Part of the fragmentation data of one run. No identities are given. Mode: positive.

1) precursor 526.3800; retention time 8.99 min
Mass = 184.0894 185.0708 507.4030 508.3498
RA = 22 7 100 36

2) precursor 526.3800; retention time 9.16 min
Mass = 184.0329 185.0616 186.0331 506.3802 507.4217 508.3604
RA = 36 13 5 4 77 100

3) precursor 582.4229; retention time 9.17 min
Mass = 283.2376 353.2899 522.1030 523.3876 524.3643 525.4700 526.2056 552.3387 564.2285 565.3923 573.4877
RA = 16 4 2 2 98 4 14 3 11 100 2

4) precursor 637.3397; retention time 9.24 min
Mass = 165.0310 229.0986 239.0832 241.0624 297.1248 353.1874 393.0864 469.1556 525.1515 525.2205 581.2821 637.3411
RA = 14 3 2 7 12 100 3 2 3 24 95 96

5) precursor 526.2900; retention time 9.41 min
Mass = 104.1066 133.0859 167.9795 184.0731 185.0765 185.9901 465.2344 483.2453 526.2867
RA = 5 3 24 13 4 3 100 5 53

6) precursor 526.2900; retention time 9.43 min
Mass = 168.0344 327.2162 465.2546 466.1691 482.4376 507.4991 508.4327 509.4465
RA = 2 8 100 3 3 3 12 20

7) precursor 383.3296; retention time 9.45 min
Mass = 107.1316 157.1037 163.1470 175.2016 177.2110 179.1847 189.2272 215.1453 219.2079 225.2179 239.2453 243.2089 245.2145 247.2270 253.2218 257.1435 271.1929 273.2582 285.2082 299.3210 301.2901 309.2534 323.1803 325.1915 327.1829 355.2677 365.2867 366.2302
RA = 4 12 9 8 7 4 4 4 4 5 6 4 5 16 5 5 10 4 5 4 5 4 10 6 5 4 100 12

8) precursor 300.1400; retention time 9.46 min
Mass = 81.0836 106.1096 114.1521 124.0843 162.0977 173.0030 230.0482 232.1321 240.2160 241.2528 242.1716 243.2754 247.2880 257.2761 258.9700 272.3078 282.1848 283.2782
RA = 3 3 4 4 2 6 4 2 2 4 2 9 5 3 3 7 23 100

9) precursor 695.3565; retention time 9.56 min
Mass = 184.1245 279.0372 307.2301 308.7145 457.2021 491.9761 555.1201 569.4641 571.2958 574.0388 597.4365 599.2712 604.7658 610.3893 613.3705 619.3124 621.2208 634.5891 635.3171 636.6287 637.4078 659.4957 663.4800 676.3982 677.4395 678.4812 679.2372 686.9189
RA = 26 8 24 18 10 12 11 8 10 9 19 8 10 21 9 10 16 10 20 12 100 10 17 21 74 26 9 30

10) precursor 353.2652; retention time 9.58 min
Mass = 128.9532 164.9201 353.2660
RA = 1 1 100

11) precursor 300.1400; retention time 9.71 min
Mass = 129.0656 160.0242 199.1014 225.2595 238.1696 240.0922 259.0770 265.2313 269.2550 273.2624 281.1171 282.2575 283.3472 284.1407 286.2413
RA = 3 3 6 5 3 6 5 3 5 2 3 6 100 2 10

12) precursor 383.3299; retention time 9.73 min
Mass = 107.0715 157.2039 159.1387 161.2087 163.1078 171.2006 173.1276 175.1048 213.0594 239.1736 243.1027 247.2519 253.2260 257.2383 269.2109 271.2637 285.2899 299.0630 301.1537 309.1749 323.0511 324.1203 325.1592 327.1218 347.3286 355.3645 365.3100 366.2283
RA = 6 16 8 6 13 5 5 5 9 8 6 22 12 4 6 6 6 5 11 7 26 5 5 5 6 10 100 14

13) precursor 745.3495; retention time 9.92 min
Mass = 97.1012 104.1063 124.9998 128.9528 133.0856 134.0888 137.9001 160.9833 164.9205 169.0253 177.1120 184.0730 185.0770 387.1487 400.8700 403.4059 406.2828 431.1586 456.0646 536.1264 575.1705 631.2354 635.7601 667.4822 674.1914 687.2943
RA = 3 5 8 3 32 5 3 3 8 3 6 100 8 6 3 3 3 2 3 3 7 27 3 4 3 27

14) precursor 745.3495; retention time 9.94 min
Mass = 183.9968 313.2996 503.2224 663.3362 684.4996 685.4728 687.2286 727.5364 728.5648
RA = 11 2 4 3 3 5 55 100 41

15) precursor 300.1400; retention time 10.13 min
Mass = 95.1012 128.0958 215.0338 219.0624 239.2094 240.1302 241.0875 242.3039 245.2501 254.1181 255.9877 259.1933 265.2698 282.2082 283.2528 283.9315
RA = 3 5 11 8 8 41 21 6 8 5 2 12 4 81 100 15

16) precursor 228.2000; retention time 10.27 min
Mass = 109.0580 129.0561 175.1416 193.1930 210.2024 211.1330
RA = 2 2 40 86 14 100

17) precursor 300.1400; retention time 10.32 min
Mass = 104.0407 121.1477 190.1167 199.2567 211.2015 212.1567 225.2305 240.1028 241.0033 243.2993 254.9378 256.1570 258.9310 264.0143 282.0535 283.3058 285.1523 300.1417
RA = 3 2 1 2 5 6 3 7 2 2 4 1 1 1 11 9 1 100

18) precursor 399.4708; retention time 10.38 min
Mass = 129.0107 199.0800 219.2065 253.1506 255.1408 273.1627 287.2212 296.3170 299.1582 301.1557 311.2864 313.1159 325.2158 339.0546 341.0554 343.1498 343.9727 353.3954 358.4218 359.0305 363.4435 381.2595 382.2186
RA = 5 16 2 2 26 11 3 6 100 7 19 2 2 6 2 3 2 10 90 3 3 44 5

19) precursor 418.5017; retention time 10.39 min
Mass = 273.2217 274.2242 358.4447 362.1873 376.4552 377.4576
RA = 2 4 100 2 15 4

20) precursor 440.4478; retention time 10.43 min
Mass = 184.1148 211.1815 241.2439 252.9489 259.2858 262.0590 308.3527 315.2224 338.3066 340.1689 344.2319 365.2990 377.6894 380.3409 381.2865 382.1415 383.1891 393.0537 398.2502 404.2986 406.8743 408.4922 410.7212 412.6663 422.3456 423.3381 431.6812 440.4460
RA = 2 2 2 3 2 2 2 2 3 2 2 2 2 13 3 8 6 2 2 3 3 2 2 3 26 34 4 100

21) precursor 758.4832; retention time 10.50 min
Mass = 124.9996 140.9686 147.0656 147.8272 149.0445 184.0731 195.2417 221.0835 225.0453 237.7746 248.7551 281.0508 283.2623 284.1539 299.0616 341.0159 355.0653 359.0330 415.0339 514.5632 537.8545
RA = 3 3 4 3 7 100 3 3 3 3 2 14 6 3 5 13 4 4 6 3 3

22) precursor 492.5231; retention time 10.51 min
Mass = 114.9798 132.0065 132.9906 156.0065 173.0330 434.4706 492.5238
RA = 4 15 2 11 100 10 3

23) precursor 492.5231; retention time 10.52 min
Mass = 114.9146 131.9799 155.9810 172.9982 173.9637 433.4483 434.4423 447.4315 474.4831 483.5095
RA = 9 11 14 100 3 5 37 2 11 5

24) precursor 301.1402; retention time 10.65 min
Mass = 300.9956 301.0587 301.1438 301.2028 301.2158 301.2350
RA = 1 1 100 1 1 1

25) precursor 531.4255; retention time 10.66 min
Mass = 118.0437 119.0849 119.9610 123.9921 128.1533 128.9536 164.9203 165.1495 179.0085 186.9930 190.0471 201.9444 227.0653 246.9346 264.2690 265.2162 301.9118 309.8542 478.4074 503.1746
RA = 5 14 6 6 5 8 100 6 5 5 6 6 6 12 16 6 7 6 6 6

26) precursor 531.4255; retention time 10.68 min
Mass = 164.8441 246.9905 264.3047 277.3165 307.3269 309.3145 349.3254 371.3091 383.2354 393.3447 401.1678 415.3906 424.4855 444.3185 446.4054 447.3725 449.2558 471.2437 472.3276 473.4077 474.0596 475.4243 488.5197 489.3721 495.6789 513.4309 514.4247 522.4570
RA = 6 12 14 6 9 6 5 10 6 8 9 5 7 6 6 8 12 31 13 100 5 8 7 13 28 89 23 10

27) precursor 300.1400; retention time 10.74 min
Mass = 144.1629 166.1427 167.9804 173.0485 210.1119 211.2087 221.1429 226.1584 240.0312 263.9824 282.1877 283.2391
RA = 16 12 6 6 11 53 16 15 74 14 63 100

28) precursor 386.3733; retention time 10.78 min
Mass = 147.0793 165.0441 199.1619 204.2261 205.1888 237.1555 255.2148 256.0890 269.1736 274.1631 283.3118 284.7340 286.1281 297.2390 300.9701 305.0469 308.9807 316.2278 325.3448 327.3099 328.2926 329.1853 332.0521 341.2587 350.1006 351.2276 368.3435 369.2876
RA = 3 4 6 4 5 8 4 3 6 5 4 3 7 5 3 6 3 5 11 24 9 10 4 9 12 11 100 18

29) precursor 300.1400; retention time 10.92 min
Mass = 81.0720 137.1105 168.1273 186.1878 198.7687 203.1957 208.2045 225.2127 228.7892 239.2872 240.0983 240.9953 242.1730 243.1375 254.2643 258.0658 282.2139 283.3263
RA = 4 2 30 3 4 6 3 2 3 14 32 33 3 8 6 28 42 100

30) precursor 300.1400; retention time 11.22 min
Mass = 80.9965 108.1062 109.1407 114.1051 122.0654 151.1258 157.1110 160.0207 167.9659 179.9256 198.9726 211.1873 226.1569 240.0093 244.1175 255.0067 256.2703 259.1245 274.8650 282.3174 283.3114
RA = 11 21 13 6 8 3 10 7 14 16 4 23 5 34 16 4 18 19 12 96 100

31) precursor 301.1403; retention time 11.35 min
Mass = 300.9956 301.0603 301.0752 301.0910 301.1444 301.2024 301.2160 301.2474 301.2641
RA = 1 1 1 1 100 1 1 1 1

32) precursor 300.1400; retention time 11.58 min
Mass = 113.0269 129.0973 151.1839 183.1862 200.0960 211.1261 225.2733 239.2108 240.1030 242.1374 254.2560 255.9562 264.0444 268.2972 281.1893 282.2170 283.2616
RA = 3 10 15 7 4 4 18 13 63 25 5 4 7 19 17 80 100

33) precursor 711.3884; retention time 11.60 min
Mass = 117.0095 128.9532 133.0859 184.0736 223.0834 234.1347 241.0662 245.0936 323.1754 329.2422 353.1868 383.1954 389.3816 391.1060 401.2057 411.9527 417.1573 447.1683 567.4990 585.0370 626.4202 653.3365 671.1899
RA = 4 6 8 4 3 4 3 7 7 6 23 13 3 24 7 3 11 71 4 4 15 100 3

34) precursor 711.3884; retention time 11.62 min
Mass = 625.6594 626.3572 629.1238 651.1874 653.2619 654.0237 675.3406 681.1273 693.2910 694.3319 702.9289
RA = 2 4 4 4 100 2 2 2 6 3 3

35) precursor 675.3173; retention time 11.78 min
Mass = 284.8517 323.1081 324.1304 499.3443 524.1160 555.5510 577.5583 589.6171 590.5975 593.0916 599.4385 615.1736 617.4075 619.3310 620.3374 631.0677 631.9500 633.1562 637.2553 645.2542 646.3654 656.8515 657.6819 658.4808 666.8281
RA = 10 10 11 15 9 10 10 9 14 53 18 52 50 9 10 12 11 19 16 25 13 21 100 32 12

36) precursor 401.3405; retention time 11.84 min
Mass = 149.1520 159.0752 163.1747 173.1441 199.2310 201.2082 203.0797 205.0783 207.1613 211.1679 215.1366 217.1797 219.1838 229.1879 239.2256 243.1948 245.1404 247.2722 253.2603 257.2148 271.3078 275.2577 303.3425 309.3371 341.3008 355.3503 365.3399 383.3617
RA = 2 2 3 2 2 4 2 2 2 2 3 4 5 3 3 3 3 3 4 7 5 3 3 2 3 5 60 100

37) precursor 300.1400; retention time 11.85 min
Mass = 149.1667 186.0703 187.9157 200.1313 209.0497 214.1872 215.0179 216.1058 240.1161 241.9766 257.0529 258.8835 268.1585 279.7038 282.3195 283.3134
RA = 7 4 14 11 10 28 35 8 29 7 13 9 3 5 89 100

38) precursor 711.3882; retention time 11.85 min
Mass = 128.9535 133.0855 180.0410 184.0725 207.0158 231.2291 337.2765 429.2208 454.2931 455.2900 457.2315 458.2316 470.8024 566.2707 607.6045 618.0344 625.4166 626.3268 626.4221 638.7625 656.1738
RA = 25 54 20 47 20 21 31 19 93 27 100 60 24 22 21 22 35 39 58 26 26

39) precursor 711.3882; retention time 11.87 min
Mass = 221.1195 371.3677 385.2965 454.3183 457.4748 458.2684 459.3160 585.4144 591.1961 623.4532 625.5695 626.3710 627.2400 628.7579 629.3610 630.0309 635.3369 650.8074 651.4915 653.2182 666.9930 667.7639 668.9932 675.3994 680.9254 693.4546 694.5731 703.0528
RA = 11 8 22 23 20 13 8 19 9 10 13 32 15 33 21 24 9 39 29 100 13 10 9 13 9 68 10 57

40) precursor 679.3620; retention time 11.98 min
Mass = 177.1596 262.2676 333.8337 500.5878 502.7834 518.5771 547.1769 565.2363 594.9326 597.0629 598.1136 599.1099 618.4478 619.3349 620.3723 621.3528 622.3055 623.4801 636.9365 639.3206 645.3799 649.3912 652.3488 660.4648 661.5445 662.5269 663.4974 664.4649
RA = 3 8 2 11 4 3 5 4 2 5 2 3 4 4 5 100 20 4 3 3 2 2 2 3 46 43 16 5

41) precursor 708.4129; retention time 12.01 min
Mass = 184.0944 309.1060 323.1761 367.2241 369.4444 441.2570 455.3518 548.6911 556.0415 565.1073 569.0692 588.4521 621.4751 622.4074 623.7698 626.8370 645.9159 647.9660 649.2186 650.2809 663.6158 673.7057 686.6197 689.6025 690.7781 691.5701
RA = 13 4 2 3 4 6 3 7 3 3 9 5 69 100 3 3 4 3 2 6 3 11 6 5 19 11

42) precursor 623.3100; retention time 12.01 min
Mass = 147.1168 148.1201 189.1639 190.1671 223.0517 239.0466 244.9973 279.1143 295.1092 296.1129 321.0285 322.0323 377.0913 378.0945 433.1541 434.1570 435.1595 510.1878 566.2505 623.3165
RA = 10 4 3 2 2 3 9 2 4 3 3 2 8 8 49 73 13 3 4 100

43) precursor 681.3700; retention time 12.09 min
Mass = 227.1926 228.0622 365.2761 426.1912 488.6925 500.5577 501.6822 519.4730 546.9032 561.3270 566.4702 575.2698 583.4217 599.0554 616.5741 617.3765 621.4606 622.4906 623.5606 624.4391 625.3036 629.0467 639.4185 663.9272 664.6415 673.0792
RA = 3 3 3 3 3 24 8 6 5 4 4 5 4 3 5 2 27 100 4 2 9 4 28 14 5 22

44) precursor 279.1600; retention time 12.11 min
Mass = 143.0856 149.0231 159.0804 187.1124 197.1325 205.0409 215.1429 221.0732 223.0517 225.0679 227.0824
RA = 3 50 7 2 5 12 12 3 100 3 7

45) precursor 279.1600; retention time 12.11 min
Mass = 148.9820 167.0069 187.1983 205.0398 215.1501 223.0577 261.0647
RA = 25 12 3 100 18 34 2

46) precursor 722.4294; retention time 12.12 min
Mass = 175.0427 177.0551 184.0471 359.2141 423.1722 579.5281 621.2795 637.1124 639.8464 659.2690 660.2934 661.7349 662.4099 680.3227 703.6750 705.4238 713.6002
RA = 3 2 6 5 2 3 6 3 4 6 2 3 3 2 5 100 2

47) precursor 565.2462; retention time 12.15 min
Mass = 215.1609 241.2673 271.2257 279.1116 335.1857 453.1273 509.2112
RA = 4 3 11 5 16 6 100

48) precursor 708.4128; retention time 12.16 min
Mass = 255.2697 384.3368 435.4745 441.1475 456.2465 463.4291 464.3154 565.2755 589.4766 592.3736 613.0016 621.3398 622.3489 625.6674 649.6837 650.8730 673.7335 675.4811 682.8393 690.7922 691.5689 703.5314
RA = 2 3 2 6 2 4 4 8 8 2 2 64 100 2 3 7 3 8 4 19 33 2

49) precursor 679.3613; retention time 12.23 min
Mass = 184.1074 199.2013 204.2026 291.3341 424.8852 465.3779 536.5010 539.1483 555.5336 574.7797 595.0495 597.2674 597.8819 606.4804 618.3701 619.3865 620.7479 634.6259 637.0385 643.8199 657.2601 661.4970 662.5746 669.9213
RA = 7 12 8 5 6 12 3 2 5 4 4 7 12 3 10 16 17 5 9 6 7 81 100 12

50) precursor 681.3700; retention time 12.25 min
Mass = 199.1312 262.1424 309.0513 341.2998 443.9174 465.7509 500.4464 501.4648 502.6133 503.6557 518.5402 519.6791 538.5075 546.7889 561.4687 565.1144 570.1631 599.1697 614.1868 621.3064 622.2972 623.2039 635.5859 661.2475 662.4335 663.4873 664.5072 672.9512
RA = 4 43 4 7 5 4 65 22 5 4 19 4 7 20 6 4 4 7 6 24 11 19 4 5 6 22 6 100

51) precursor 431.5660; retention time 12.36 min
Mass = 131.0635 132.0880 174.1167 297.2467 298.2298 312.3163 318.9319 320.9886 343.0432 395.3803 413.3138
RA = 100 2 4 6 14 5 2 5 3 2 10

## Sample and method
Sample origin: Homo sapiens
Instrument: LTQ Velos ETD
This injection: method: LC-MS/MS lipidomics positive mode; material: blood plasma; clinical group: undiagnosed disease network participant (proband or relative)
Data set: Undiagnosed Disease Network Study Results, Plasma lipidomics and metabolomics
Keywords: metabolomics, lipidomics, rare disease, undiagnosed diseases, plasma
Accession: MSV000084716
